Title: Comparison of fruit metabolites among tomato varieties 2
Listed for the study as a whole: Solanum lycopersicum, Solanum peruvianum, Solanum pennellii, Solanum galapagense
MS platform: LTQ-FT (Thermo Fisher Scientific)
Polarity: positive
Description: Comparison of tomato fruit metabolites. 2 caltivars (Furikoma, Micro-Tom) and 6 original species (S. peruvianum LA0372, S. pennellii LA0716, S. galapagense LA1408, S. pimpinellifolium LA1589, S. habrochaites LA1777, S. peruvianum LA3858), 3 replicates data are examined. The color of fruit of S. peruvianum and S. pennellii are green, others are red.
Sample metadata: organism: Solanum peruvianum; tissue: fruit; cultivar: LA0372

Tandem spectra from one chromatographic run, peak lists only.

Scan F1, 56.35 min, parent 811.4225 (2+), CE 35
+++ (40-100%)	680.5346	736.9290
++ (10-40%)	723.1237	788.5099	1165.5503
+ (0-10%)	666.1973	679.8143	794.0730	1164.6346	1222.4976

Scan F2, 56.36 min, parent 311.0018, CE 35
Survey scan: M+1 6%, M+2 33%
+++ (40-100%)	247.0933	283.0420
++ (10-40%)	205.0495	245.0361	246.1060	248.1341	267.9034	268.9481	282.1132
+ (0-10%)	203.0052

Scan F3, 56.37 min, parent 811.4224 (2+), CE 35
+++ (40-100%)	680.2365	736.8043
++ (10-40%)	666.3753	680.9802	722.7803	723.5007	737.4921	788.3914	1165.4843
+ (0-10%)	1164.4048

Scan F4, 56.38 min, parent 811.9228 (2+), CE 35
+++ (40-100%)	737.1204
++ (10-40%)	666.9493	680.2930	680.9785	723.5857	737.9150	789.0359	1166.4384
+ (0-10%)	794.2353	1165.4366

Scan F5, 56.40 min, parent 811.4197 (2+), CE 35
+++ (40-100%)	680.3589	736.7960
++ (10-40%)	666.3756	722.8621	737.4662	788.5776	1165.5990
+ (0-10%)	793.4109	1164.5366	1222.5375

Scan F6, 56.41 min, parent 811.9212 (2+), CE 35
+++ (40-100%)	680.7202	736.6992	737.3074
++ (10-40%)	666.9134	679.9510	681.5220	723.4865	737.9923	788.7844	1166.4591

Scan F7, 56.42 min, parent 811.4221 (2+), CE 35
+++ (40-100%)	680.3783	736.7802
++ (10-40%)	666.2797	722.8272	737.4744	788.5602	1165.5420
+ (0-10%)	794.1219	1164.5586	1222.5310

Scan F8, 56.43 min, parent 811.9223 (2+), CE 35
+++ (40-100%)	680.5848	737.3317
++ (10-40%)	666.8989	723.5145	736.6635	737.9789	788.8950	794.0405	1165.5455	1166.5243

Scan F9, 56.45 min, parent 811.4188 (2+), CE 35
+++ (40-100%)	680.2070	736.7595	737.4702
++ (10-40%)	666.3644	681.0772	722.9976	788.4999	1164.6676	1165.5463
+ (0-10%)	1222.6123

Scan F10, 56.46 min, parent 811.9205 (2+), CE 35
+++ (40-100%)	680.2386	681.0105	736.7991	737.4989
++ (10-40%)	666.9876	723.1934	788.9440	1165.7070	1166.5945
+ (0-10%)	1164.6910

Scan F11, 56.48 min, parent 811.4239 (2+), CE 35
+++ (40-100%)	680.2453	736.9556
++ (10-40%)	666.2686	680.9467	722.9497	788.3244	1165.5571
+ (0-10%)	788.9957	793.6192	1222.5792

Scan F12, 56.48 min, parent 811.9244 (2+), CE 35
+++ (40-100%)	737.1304
++ (10-40%)	680.2354	680.8612	737.9973	788.8112	794.0557	1166.5117
+ (0-10%)	666.9240	723.3535	1165.4911

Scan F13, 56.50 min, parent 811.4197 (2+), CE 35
+++ (40-100%)	680.3633	736.9587
++ (10-40%)	788.5016	1165.4355
+ (0-10%)	666.5966	722.9052	728.0641	1066.5171	1164.5253	1222.5647

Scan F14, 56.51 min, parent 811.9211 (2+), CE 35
+++ (40-100%)	680.9307	737.3543
++ (10-40%)	680.1696	723.5529	736.6505	738.0396	788.8520	794.0751	1165.5671	1166.4891

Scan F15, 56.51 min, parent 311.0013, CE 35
+++ (40-100%)	247.0584	283.0533
++ (10-40%)	204.9552	245.0429	246.0084	267.8946	268.9987	282.1137
+ (0-10%)	203.9901	248.1491

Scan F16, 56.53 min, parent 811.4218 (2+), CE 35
+++ (40-100%)	680.2252	736.7311
++ (10-40%)	666.1891	680.9899	723.0687	737.4798	788.4911	1165.4753
+ (0-10%)	793.5766	1066.5347

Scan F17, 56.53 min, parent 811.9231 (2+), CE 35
+++ (40-100%)	680.9208	737.3096
++ (10-40%)	666.7684	680.1973	723.3314	736.6559	737.9614	789.0204	1165.4973	1166.5330

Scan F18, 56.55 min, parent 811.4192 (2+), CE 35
+++ (40-100%)	680.4795	736.7679	737.4570
++ (10-40%)	666.2193	679.7866	723.0122	788.4725	793.9728	1164.5411	1165.5348

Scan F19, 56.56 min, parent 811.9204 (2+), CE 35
+++ (40-100%)	736.7734	737.5059
++ (10-40%)	666.6929	680.2751	681.0347	723.5539	788.9686	1165.5115	1166.4875
+ (0-10%)	794.6059

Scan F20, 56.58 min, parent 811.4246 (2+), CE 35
+++ (40-100%)	680.1859	736.9150
++ (10-40%)	666.1808	680.9265	722.9947	788.4991	793.6202	1165.5825
+ (0-10%)	1164.6567	1222.5066

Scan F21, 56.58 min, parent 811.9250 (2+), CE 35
+++ (40-100%)	680.9583	737.4584
++ (10-40%)	666.6141	680.1812	723.5777	736.6551	788.9924	1165.5570	1166.5109
+ (0-10%)	794.5197

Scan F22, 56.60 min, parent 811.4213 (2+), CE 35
+++ (40-100%)	680.5005	736.7827
++ (10-40%)	666.2145	679.8150	722.9530	737.5522	788.5623	793.6464	1165.4879
+ (0-10%)	1222.4729

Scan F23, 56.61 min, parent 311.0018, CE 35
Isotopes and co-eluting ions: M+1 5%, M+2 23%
+++ (40-100%)	247.1156	283.1008
++ (10-40%)	205.0422	244.9947	246.1018	268.9232	282.1227
+ (0-10%)	203.9922	248.1923	267.8813

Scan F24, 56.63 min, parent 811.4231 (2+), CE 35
+++ (40-100%)	680.4691	737.0395
++ (10-40%)	666.2440	679.8368	723.0277	736.4374	788.4288	793.6342	1164.5071	1165.5883

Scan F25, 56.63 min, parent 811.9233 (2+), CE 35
+++ (40-100%)	680.9265	736.9161	737.5663
++ (10-40%)	666.8571	680.1774	723.2474	788.9620	794.1995	1165.5565	1166.4983

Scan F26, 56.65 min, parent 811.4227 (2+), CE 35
+++ (40-100%)	680.2658	736.8062
++ (10-40%)	666.2444	681.0839	737.5456	788.5615	1165.5149
+ (0-10%)	722.7737	793.3911	1164.5272

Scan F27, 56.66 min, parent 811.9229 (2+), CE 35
+++ (40-100%)	737.1793
++ (10-40%)	680.1651	680.9892	737.8906	789.0203	1165.5476	1166.5435
+ (0-10%)	667.0899	723.4998	794.5999

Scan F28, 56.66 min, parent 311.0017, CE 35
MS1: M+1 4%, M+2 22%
+++ (40-100%)	247.0665	283.0898
++ (10-40%)	204.9727	245.0833	246.0883	267.9313	268.9447
+ (0-10%)	203.0031	248.1578	282.0136

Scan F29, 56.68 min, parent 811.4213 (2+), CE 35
+++ (40-100%)	680.2288	736.9928
++ (10-40%)	681.0031	722.9802	736.3792	788.2939	793.6917	1165.5256
+ (0-10%)	666.2296	1164.5613

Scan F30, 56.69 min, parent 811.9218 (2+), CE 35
+++ (40-100%)	680.9442	736.8104	737.5414
++ (10-40%)	667.0245	680.2023	723.3701	788.9474	1165.4424	1166.5032
+ (0-10%)	794.5721

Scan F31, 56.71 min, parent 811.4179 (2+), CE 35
+++ (40-100%)	680.2139	736.7856
++ (10-40%)	666.1816	680.9886	722.7049	737.4628	788.2990	1165.5258
+ (0-10%)	789.0402	1164.4849

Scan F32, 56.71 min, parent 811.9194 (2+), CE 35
+++ (40-100%)	680.9506	736.8714	737.5433
++ (10-40%)	666.4776	680.2307	723.2093	788.9763	794.1518	1165.5839	1166.4926

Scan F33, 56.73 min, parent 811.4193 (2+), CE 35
+++ (40-100%)	680.4918	737.0935
++ (10-40%)	679.8885	722.8128	736.4464	788.5642	793.6457	1165.5818
+ (0-10%)	666.1991	1222.4823

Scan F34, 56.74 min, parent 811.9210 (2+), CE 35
+++ (40-100%)	737.3469
++ (10-40%)	666.9407	680.3447	681.1038	723.5217	736.6807	738.0170	788.9901	1165.4955	1166.4476

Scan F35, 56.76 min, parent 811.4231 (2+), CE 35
+++ (40-100%)	680.4654	736.9438
++ (10-40%)	722.8914	788.2944	1165.5793
+ (0-10%)	666.2172	679.7917	789.0471	793.6906	1164.6362

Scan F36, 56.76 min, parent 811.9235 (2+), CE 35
+++ (40-100%)	680.9289	736.7956	737.4872
++ (10-40%)	666.9066	680.1535	723.5851	788.7656	794.1144	1165.5476	1166.5410

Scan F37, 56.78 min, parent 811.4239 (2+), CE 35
+++ (40-100%)	680.2583	736.7718
++ (10-40%)	666.2663	680.9621	722.8395	737.5824	788.3461	793.6089	1165.5017
+ (0-10%)	1164.5348

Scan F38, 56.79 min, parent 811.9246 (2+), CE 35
+++ (40-100%)	680.9302	737.1470
++ (10-40%)	680.1473	723.3155	738.0240	788.9979	794.1549	1166.5271
+ (0-10%)	666.9655	1165.5203

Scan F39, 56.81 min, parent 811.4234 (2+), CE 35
+++ (40-100%)	736.9163
++ (10-40%)	680.2277	680.9587	722.9576	788.5626	1165.5612
+ (0-10%)	666.2820	793.9288	1164.6305	1222.4940

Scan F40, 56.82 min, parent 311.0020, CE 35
+++ (40-100%)	247.0485	282.9840
++ (10-40%)	204.9438	245.0614	246.0915	268.0008	269.0233	282.0819
+ (0-10%)	203.0104	248.1251

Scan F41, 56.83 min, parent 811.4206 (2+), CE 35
+++ (40-100%)	680.2446	736.7322
++ (10-40%)	666.4861	680.9871	722.7561	737.4355	788.2693	793.5999	1164.6566	1165.5308

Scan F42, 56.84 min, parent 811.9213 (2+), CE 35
+++ (40-100%)	680.6191	737.5648
++ (10-40%)	666.6004	681.4183	723.1521	736.6668	789.0322	1165.7122	1166.5092
+ (0-10%)	794.0919

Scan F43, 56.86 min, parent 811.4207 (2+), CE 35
+++ (40-100%)	680.2809	736.7723
++ (10-40%)	666.1906	680.9297	722.9631	737.4902	788.5397	1066.4658	1164.5464	1165.5255

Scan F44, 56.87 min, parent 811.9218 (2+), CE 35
+++ (40-100%)	737.4946
++ (10-40%)	666.6506	680.3694	681.0313	723.2554	736.7259	788.8036	794.1595	1165.5020	1166.5446

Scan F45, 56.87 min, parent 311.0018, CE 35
+++ (40-100%)	247.0172	269.0428	282.9716
++ (10-40%)	205.0090	245.0261	246.2233	267.9822	282.1180
+ (0-10%)	210.0529	248.0782

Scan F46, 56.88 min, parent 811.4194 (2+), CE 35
+++ (40-100%)	680.2454	736.7392
++ (10-40%)	666.5112	681.0152	723.0151	737.4974	788.4566	793.6605	1165.4620	1222.4807

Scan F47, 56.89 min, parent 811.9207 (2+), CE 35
+++ (40-100%)	680.8542	737.3282
++ (10-40%)	680.2391	681.4570	723.4905	736.6577	737.9760	788.8728	1165.5516	1166.5189

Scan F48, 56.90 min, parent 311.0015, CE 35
+++ (40-100%)	247.0671	283.0657
++ (10-40%)	205.0292	245.0797	246.1325	268.0070	269.0083
+ (0-10%)	203.0278	248.1321	281.9460

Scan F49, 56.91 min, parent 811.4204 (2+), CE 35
+++ (40-100%)	680.2681	736.7604
++ (10-40%)	666.3519	681.0275	722.7161	737.4777	788.3736	793.6325	1165.4683
+ (0-10%)	1222.5319

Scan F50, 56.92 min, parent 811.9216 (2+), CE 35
+++ (40-100%)	737.2303
++ (10-40%)	680.2794	680.9887	723.2914	737.9739	788.9850	794.2684	1165.5469	1166.5165
+ (0-10%)	666.6955

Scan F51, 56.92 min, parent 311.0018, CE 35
+++ (40-100%)	247.0678	282.9738
++ (10-40%)	205.0494	245.0667	246.0878	268.0245	269.0535
+ (0-10%)	204.0045	248.1356	282.0088

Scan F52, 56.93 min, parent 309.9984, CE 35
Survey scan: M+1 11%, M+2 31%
+++ (40-100%)	246.0586	267.9306	282.1108
++ (10-40%)	203.9737	244.0775
+ (0-10%)	201.9883	208.0956	209.1121	245.2032	247.1327

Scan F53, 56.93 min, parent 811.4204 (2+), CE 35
+++ (40-100%)	680.4086	736.8062
++ (10-40%)	666.2109	722.8066	737.4923	788.4910	1165.5592
+ (0-10%)	1066.5118	1164.4673	1222.5404

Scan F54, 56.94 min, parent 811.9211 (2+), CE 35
+++ (40-100%)	680.8835	737.4421
++ (10-40%)	666.6348	680.1418	723.1420	736.6268	789.0977	1166.4902
+ (0-10%)	1067.4360	1165.5494

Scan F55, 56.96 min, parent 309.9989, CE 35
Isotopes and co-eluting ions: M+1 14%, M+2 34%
+++ (40-100%)	246.0489	267.9019	281.9837
++ (10-40%)	204.0887	244.0569
+ (0-10%)	177.0766	202.0598	209.1030	245.0136	247.1326

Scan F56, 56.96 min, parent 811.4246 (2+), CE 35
+++ (40-100%)	680.1744	736.7759
++ (10-40%)	666.2310	680.9005	722.8480	737.4548	788.3240	1165.4838
+ (0-10%)	789.0792	793.5663

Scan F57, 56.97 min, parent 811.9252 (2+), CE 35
+++ (40-100%)	737.3785
++ (10-40%)	680.2100	680.9538	723.1761	788.8345	1166.5475
+ (0-10%)	666.9767	736.3077	794.4597	1165.5527

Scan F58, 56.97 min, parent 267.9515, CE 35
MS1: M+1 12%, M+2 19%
+++ (40-100%)	239.9678
++ (10-40%)	202.0201	204.0382
+ (0-10%)	166.1073	167.0439	168.0620	169.0770	174.0651	176.1210	225.0426

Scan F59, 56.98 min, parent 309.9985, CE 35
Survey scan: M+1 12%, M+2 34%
+++ (40-100%)	246.0281	268.0034	282.0832
++ (10-40%)	204.0868	244.0736
+ (0-10%)	176.9484	201.9401	208.0775	245.1362	247.0901

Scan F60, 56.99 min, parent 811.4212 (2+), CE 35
+++ (40-100%)	680.2729	736.7584
++ (10-40%)	666.5765	680.9985	722.9794	737.4758	788.4316	794.0406	1165.5634
+ (0-10%)	1164.5613

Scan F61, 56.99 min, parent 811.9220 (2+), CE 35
+++ (40-100%)	737.4889
++ (10-40%)	666.9594	680.1707	680.9247	723.3417	736.6510	788.9531	794.2116	1166.5140
+ (0-10%)	1165.4832
